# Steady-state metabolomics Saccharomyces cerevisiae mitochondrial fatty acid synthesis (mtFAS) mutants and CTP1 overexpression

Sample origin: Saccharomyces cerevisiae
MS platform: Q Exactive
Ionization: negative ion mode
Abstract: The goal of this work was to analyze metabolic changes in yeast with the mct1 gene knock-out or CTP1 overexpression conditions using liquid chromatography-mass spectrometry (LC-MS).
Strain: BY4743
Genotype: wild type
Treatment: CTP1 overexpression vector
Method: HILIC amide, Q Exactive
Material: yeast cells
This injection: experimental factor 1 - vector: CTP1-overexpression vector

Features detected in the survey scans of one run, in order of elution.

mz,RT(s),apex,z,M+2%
87.009,554,1.1e7,-,-
336.067,554,6.1e6,-,-
221.067,554,4.2e6,-,-
589.189,554,4.2e6,1,7
87.009,556,8.8e6,-,-
71.014,556,2.2e7,-,-
106.041,556,5.7e6,-,-
85.030,557,5.6e6,-,-
71.014,558,2.2e7,-,-
85.030,558,1.4e7,-,-
178.051,558,9.5e6,-,-
95.014,558,5.1e6,-,-
95.014,559,4.8e6,-,-
134.895,559,1.6e7,-,-
175.061,559,1.3e7,1,-
390.013,559,7.7e6,-,-
136.892,559,4.5e6,-,-
106.041,559,1.6e7,-,-
109.041,559,4.6e6,-,-
91.030,559,3.7e6,-,-
83.025,559,3.7e6,-,-
85.030,560,1.2e7,-,-
71.014,561,1.9e7,-,-
87.009,561,7.8e6,-,-
73.029,562,1.9e7,-,-
106.041,563,3.4e6,-,-
85.030,563,5.1e6,-,-
87.009,565,4.0e6,-,-
106.041,565,6.0e6,1,-
71.014,565,1.8e7,-,-
73.029,566,1.7e7,-,-
586.096,567,1.5e7,1,5
71.014,568,1.8e7,-,-
87.009,568,8.7e6,-,-
175.061,568,6.8e6,-,-
73.029,570,2.4e7,1,-
89.025,570,2.4e7,-,-
71.014,570,1.8e7,-,-
134.895,570,9.5e6,-,-
99.009,570,7.9e6,-,-
221.067,570,3.7e6,-,-
136.892,570,3.2e6,-,-
73.030,570,1.2e7,1,-
73.029,571,1.3e7,-,-
71.014,573,1.7e7,-,-
85.030,573,1.1e7,-,-
106.041,575,7.5e6,-,-
89.025,576,2.3e7,-,-
85.030,576,1.1e7,-,-
89.025,578,2.2e7,-,-
71.014,578,1.7e7,-,-
116.929,578,7.4e6,-,-
95.014,578,3.8e6,-,-
125.025,578,3.6e6,-,-
361.089,579,2.3e7,1,-
175.061,579,2.2e7,1,-
188.057,579,2.0e7,-,-
134.895,579,1.2e7,-,-
292.140,579,5.3e6,-,-
202.109,579,4.4e6,1,-
136.892,579,3.5e6,-,-
278.124,579,3.5e6,1,-
188.112,580,7.0e6,-,-
134.061,580,3.3e6,-,-
298.093,581,1.4e7,1,-
486.209,581,5.0e6,1,6
351.141,581,4.1e6,-,-
387.141,581,4.1e6,1,-
85.030,582,5.5e6,-,-
106.041,583,8.8e6,1,-
130.041,583,4.7e6,-,-
120.057,583,3.4e6,-,-
132.057,583,3.2e6,-,-
117.020,583,2.1e7,1,6
71.014,583,1.5e7,-,-
73.029,583,6.9e6,-,-
188.057,583,6.7e6,-,-
335.073,585,5.7e6,-,-
89.025,585,2.0e7,-,-
101.025,585,1.6e7,-,-
71.014,585,1.5e7,-,-
85.030,585,1.0e7,-,-
106.041,585,7.7e6,-,-
134.061,585,5.3e6,-,-
361.089,586,2.1e7,1,3
336.067,586,1.3e7,1,2
351.141,586,7.9e6,1,-
116.072,586,6.6e6,-,-
116.929,586,6.4e6,-,-
398.018,586,6.2e6,-,-
88.043,586,5.6e6,-,-
292.140,586,4.0e6,-,-
298.093,586,2.3e7,1,-
387.141,586,8.8e6,-,-
486.209,586,8.7e6,-,-
597.194,586,5.0e6,-,-
106.041,588,1.1e7,1,-
116.036,588,4.2e6,-,-
98.025,588,3.2e6,-,-
85.030,590,6.7e6,-,-
398.018,590,3.2e6,-,-
116.929,590,6.6e6,-,-
134.061,590,4.3e6,-,-
87.009,591,5.7e6,-,-
106.041,591,7.9e6,-,-
130.041,591,3.4e6,-,-
109.041,591,3.2e6,-,-
71.014,592,1.3e7,-,-
71.014,593,1.1e7,-,-
147.030,593,8.4e6,-,-
129.020,593,8.3e6,-,-
74.025,594,3.6e6,-,-
106.041,594,1.9e7,-,-
109.041,594,5.5e6,-,-
83.025,594,3.6e6,-,-
98.025,594,3.4e6,-,-
71.014,595,5.1e6,-,-
89.025,596,1.6e7,-,-
106.041,596,4.4e6,1,-
417.151,596,9.8e6,-,-
87.009,598,4.0e6,-,-
337.125,598,5.8e6,-,-
118.054,599,6.7e6,-,-
106.041,600,1.2e7,-,-
109.041,600,4.4e6,-,-
88.041,600,1.8e7,-,-
89.025,600,1.4e7,-,-
116.072,601,1.9e7,-,-
134.895,601,1.4e7,-,-
116.929,601,1.1e7,-,-
292.140,601,1.0e7,1,-
202.109,601,7.9e6,1,-
275.088,601,5.8e6,1,-
132.868,601,5.6e6,-,-
486.157,601,5.1e6,1,-
136.892,601,4.4e6,-,-
758.047,601,4.2e6,1,17
148.044,601,3.3e6,-,-
460.167,603,3.6e6,1,-
72.009,603,2.1e7,-,-
114.056,603,4.9e6,1,-
147.030,603,1.1e7,1,2
117.020,603,7.1e6,-,-
278.124,603,6.3e6,1,-
115.921,603,6.3e6,-,-
188.093,603,5.3e6,-,-
298.114,603,5.1e6,1,-
215.033,603,4.3e6,-,-
100.934,603,4.2e6,-,-
106.041,603,4.2e6,-,-
174.041,603,3.4e6,-,-
155.976,603,3.3e6,-,-
106.041,604,1.3e7,-,-
109.041,604,4.1e6,-,-
91.030,604,3.3e6,-,-
412.087,605,7.0e6,1,35
275.065,605,3.3e6,-,-
89.025,605,1.5e7,-,-
259.091,605,7.8e6,1,-
293.029,605,7.1e6,-,-
101.025,607,1.4e7,-,-
147.030,608,4.5e6,-,-
117.020,608,4.4e6,-,-
85.004,608,3.4e6,-,-
72.009,608,1.7e7,-,-
85.030,609,5.2e6,-,-
89.025,609,1.2e7,-,-
106.041,610,4.9e6,-,-
190.072,611,1.9e7,1,-
134.895,611,8.1e6,-,-
118.054,611,7.4e6,-,-
229.046,611,5.9e6,-,-
261.073,611,5.5e6,1,-
404.104,611,5.3e6,1,-
377.085,611,3.4e6,-,-
164.072,611,3.2e6,-,-
74.025,612,1.8e7,-,-
89.025,613,1.2e7,-,-
89.025,616,1.1e7,-,-
74.025,617,1.0e7,-,-
287.054,617,1.0e7,1,3
106.041,618,3.6e6,-,-
85.030,619,5.9e6,-,-
119.035,619,3.9e6,-,-
106.041,621,6.7e6,-,-
85.030,621,4.9e6,-,-
106.041,622,4.8e6,-,-
134.895,623,1.1e7,-,-
116.929,623,6.0e6,-,-
130.051,623,3.6e6,-,-
136.892,623,3.4e6,-,-
106.041,625,1.1e7,-,-
242.080,629,8.4e6,-,-
292.140,631,5.0e6,-,-
74.027,631,3.3e6,-,-
164.039,633,1.1e7,-,-
101.025,633,8.9e6,-,-
116.072,633,8.0e6,-,-
292.104,633,5.5e6,-,-
278.124,633,3.6e6,-,-
175.061,635,1.2e7,-,-
404.104,635,5.7e6,-,-
377.086,635,3.9e6,1,36
164.039,636,1.3e7,1,6
106.041,636,5.6e6,-,-
106.041,639,4.6e6,-,-
89.025,640,9.4e6,-,-
115.004,641,2.4e7,-,-
133.018,641,6.5e6,-,-
128.040,642,3.8e6,-,-
337.125,644,1.9e7,1,-
267.011,644,7.4e6,-,-
308.992,645,3.7e6,1,-
133.018,646,5.6e6,-,-
488.162,647,1.6e7,-,-
195.051,647,9.2e6,-,-
290.981,647,3.8e6,-,-
337.023,647,5.8e6,1,-
165.960,647,3.3e6,-,-
106.041,647,3.3e6,-,-
232.083,648,3.3e6,-,-
183.971,648,1.5e7,-,-
489.165,649,3.4e6,1,-
146.040,649,3.8e6,-,-
190.072,650,1.9e7,-,-
281.107,650,3.4e6,-,-
297.022,651,8.5e6,-,-
245.971,651,5.1e6,-,-
133.018,652,5.1e6,1,-
132.030,652,5.8e6,-,-
202.109,653,3.6e6,-,-
129.039,653,2.0e7,-,-
487.178,653,3.7e6,1,-
146.065,654,4.6e6,-,-
438.071,654,4.3e6,-,-
146.040,655,8.8e6,-,-
146.041,656,1.2e7,-,-
130.088,656,1.5e7,-,-
146.041,656,8.7e6,-,-
664.118,656,1.5e7,1,7
696.144,657,9.6e6,-,-
146.065,657,5.0e6,-,-
106.041,657,7.4e6,-,-
146.040,657,1.3e7,-,-
331.045,658,3.3e6,-,-
127.052,659,1.8e7,-,-
148.050,659,9.4e6,-,-
331.055,659,5.3e6,1,-
382.100,660,7.6e6,-,-
100.934,660,5.3e6,-,-
349.018,660,5.0e6,-,-
315.068,661,4.4e6,1,-
113.036,661,3.5e6,-,-
147.043,661,5.0e6,-,-
315.081,661,1.3e7,-,-
146.041,662,1.2e7,-,-
131.046,662,1.2e7,-,-
112.938,663,4.2e6,-,-
101.025,663,1.3e7,-,-
306.076,663,5.6e6,-,-
162.041,663,8.6e6,-,-
112.938,663,6.5e6,-,-
335.003,664,4.2e6,-,-
113.036,664,1.0e7,-,-
301.065,664,4.0e6,-,-
113.036,665,1.3e7,-,-
115.921,665,7.1e6,-,-
336.001,666,3.5e6,-,-
132.024,667,5.2e6,-,-
128.040,668,9.5e6,-,-
74.025,668,9.6e6,-,-
95.025,668,3.5e6,-,-
71.014,669,1.3e7,-,-
474.146,669,4.5e6,1,-
72.009,669,5.9e6,-,-
113.036,670,1.7e7,-,-
101.025,670,9.2e6,-,-
287.049,670,7.0e6,-,-
322.982,670,3.5e6,-,-
102.057,670,1.1e7,-,-
128.040,670,4.9e6,-,-
321.985,671,1.4e7,-,-
89.044,671,6.2e6,-,-
71.014,671,1.4e7,-,-
320.987,671,9.1e6,-,-
132.025,671,7.8e6,-,-
344.017,671,1.0e7,-,-
345.014,671,3.9e6,-,-
287.037,672,3.8e6,-,-
343.019,672,1.1e7,-,-
129.020,673,9.0e6,-,-
85.030,673,8.3e6,-,-
133.028,673,4.2e6,-,-
173.009,674,4.0e6,-,-
113.025,674,3.9e6,-,-
175.042,676,4.7e6,-,-
113.036,677,1.4e7,-,-
132.026,677,1.1e7,-,-
274.961,678,8.0e6,1,-
134.035,678,8.0e6,-,-
158.010,680,1.8e7,-,-
373.061,680,5.6e6,-,-
177.040,680,3.6e6,-,-
132.026,680,1.0e7,-,-
113.036,681,1.1e7,-,-
157.026,681,1.1e7,1,-
432.139,683,3.7e6,-,-
104.036,684,9.6e6,-,-
316.116,685,9.1e6,-,-
113.036,686,7.9e6,-,-
299.101,686,4.0e6,-,-
132.026,686,4.1e6,-,-
132.026,687,3.5e6,-,-
200.056,687,1.7e7,-,-
291.091,687,3.2e6,-,-
309.102,688,1.2e7,-,-
218.067,689,1.8e7,-,-
290.088,690,2.5e7,-,-
365.051,690,6.1e6,-,-
101.025,691,6.1e6,-,-
101.025,692,8.0e6,-,-
113.036,694,3.8e6,-,-
113.036,696,3.3e6,-,-
113.025,696,3.2e6,-,-
133.014,697,1.6e7,1,1
175.061,697,6.7e6,1,2
130.088,697,5.9e6,-,-
496.178,699,7.2e6,1,-
347.087,700,3.5e6,-,-
96.960,701,9.5e6,-,-
184.002,701,5.0e6,-,-
338.109,702,5.0e6,1,-
93.046,702,3.7e6,-,-
137.036,702,3.5e6,1,-
340.125,703,1.2e7,-,-
214.049,703,6.4e6,-,-
250.093,703,1.0e7,1,-
142.051,703,3.5e6,1,-
495.194,704,1.2e7,1,4
376.101,704,4.9e6,1,27
403.120,704,3.8e6,1,-
156.991,705,1.2e7,1,8
133.014,705,1.6e7,1,-
115.004,705,7.6e6,-,-
403.555,705,5.6e6,-,-
132.034,705,4.8e6,-,-
175.036,706,1.3e7,1,-
438.092,706,3.5e6,1,-
134.916,706,3.3e6,-,-
274.961,706,3.2e6,-,-
98.956,706,1.5e7,-,-
406.066,706,9.6e6,1,5
439.076,706,5.0e6,1,-
174.937,707,8.6e6,-,-
196.885,707,3.8e6,-,-
116.929,707,4.2e6,-,-
79.957,708,3.3e6,-,-
330.870,709,7.8e6,-,-
96.957,709,6.9e6,-,-
96.957,709,8.2e6,-,-
79.957,710,4.5e6,-,-
97.960,710,4.1e6,-,-
97.960,711,4.6e6,-,-
96.957,712,1.1e7,-,-
259.839,713,5.1e6,-,-
156.991,713,6.5e6,-,-
79.957,713,6.7e6,-,-
239.077,717,3.2e6,-,-
194.937,718,3.4e6,-,-
79.957,718,1.0e7,-,-
97.960,721,9.2e6,-,-
79.957,722,1.2e7,-,-
644.648,723,4.5e6,-,-
263.097,726,3.4e6,-,-
446.715,727,7.9e6,-,-
484.671,727,3.8e6,-,-
778.574,727,1.0e7,-,-
482.674,728,7.2e6,-,-
680.606,728,4.2e6,-,-
232.893,728,1.2e7,-,-
270.839,729,1.7e7,-,-
580.641,729,7.1e6,-,-
310.792,729,9.4e6,-,-
194.937,729,5.2e6,-,-
542.686,729,1.8e7,-,-
233.883,729,4.4e6,-,-
444.718,729,1.8e7,-,-
544.683,729,8.1e6,-,-
914.497,729,3.9e6,-,-
406.772,729,3.7e6,-,-
272.837,730,3.4e6,-,-
678.609,730,6.3e6,-,-
582.638,730,3.7e6,-,-
912.500,730,4.9e6,-,-
194.937,730,3.6e6,-,-
96.957,731,2.4e7,-,-
97.960,731,1.0e7,-,-
642.650,732,2.0e7,1,-
776.576,732,1.5e7,-,-
508.723,732,3.9e6,-,-
